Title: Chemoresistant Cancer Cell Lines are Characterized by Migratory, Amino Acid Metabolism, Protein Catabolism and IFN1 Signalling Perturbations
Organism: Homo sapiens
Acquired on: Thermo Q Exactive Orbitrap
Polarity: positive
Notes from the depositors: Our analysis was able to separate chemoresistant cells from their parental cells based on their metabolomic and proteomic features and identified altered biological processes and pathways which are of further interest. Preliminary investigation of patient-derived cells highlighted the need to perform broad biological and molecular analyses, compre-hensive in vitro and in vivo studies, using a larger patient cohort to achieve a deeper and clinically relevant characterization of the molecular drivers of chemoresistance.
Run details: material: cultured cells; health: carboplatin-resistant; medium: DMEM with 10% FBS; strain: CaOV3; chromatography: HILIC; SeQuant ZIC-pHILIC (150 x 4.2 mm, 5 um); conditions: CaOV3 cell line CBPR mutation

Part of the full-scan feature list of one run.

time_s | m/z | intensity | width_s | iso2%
430 | 263.096 | 4.5e7 | 9 | 5
431 | 246.170 | 4.9e8 | 10 | 1
432 | 148.043 | 7.2e7 | 9 | 5
432 | 152.050 | 8.1e6 | 8 | -
434 | 176.038 | 1.5e7 | 12 | 6
440 | 127.039 | 3.7e7 | 12 | -
440 | 126.066 | 1.6e7 | 15 | -
441 | 456.126 | 2.6e8 | 11 | 10
452 | 504.710 | 6.2e6 | 21 | 52
456 | 232.145 | 1.7e7 | 6 | -
456 | 146.027 | 9.7e6 | 16 | -
457 | 411.780 | 9.8e6 | 109 | -
461 | 271.075 | 2.6e7 | 17 | -
462 | 196.078 | 1.2e7 | 18 | -
462 | 274.055 | 1.2e7 | 16 | -
462 | 170.057 | 5.6e6 | 5 | -
464 | 134.060 | 1.7e7 | 14 | -
465 | 170.081 | 1.4e9 | 13 | 1
465 | 152.071 | 6.9e7 | 14 | -
465 | 347.141 | 3.6e7 | 11 | -
465 | 346.144 | 1.0e7 | 11 | -
465 | 361.962 | 9.1e6 | 14 | 89
465 | 273.030 | 7.1e6 | 13 | -
465 | 137.046 | 6.6e6 | 14 | -
469 | 615.403 | 9.2e6 | 25 | 14
470 | 232.185 | 8.5e6 | 5 | -
471 | 85.029 | 1.2e7 | 15 | -
473 | 232.154 | 2.4e9 | 18 | 1
476 | 232.115 | 8.4e6 | 5 | -
477 | 150.055 | 9.8e6 | 19 | -
478 | 168.066 | 2.9e7 | 18 | -
480 | 481.212 | 6.8e6 | 15 | -
487 | 335.106 | 8.6e6 | 13 | -
496 | 324.846 | 4.9e7 | 127 | -
496 | 326.844 | 2.1e7 | 130 | -
498 | 192.888 | 5.7e6 | 130 | -
501 | 234.077 | 7.8e6 | 18 | -
503 | 268.104 | 7.2e6 | 15 | -
508 | 103.956 | 1.6e7 | 166 | -
509 | 233.915 | 9.6e7 | 165 | -
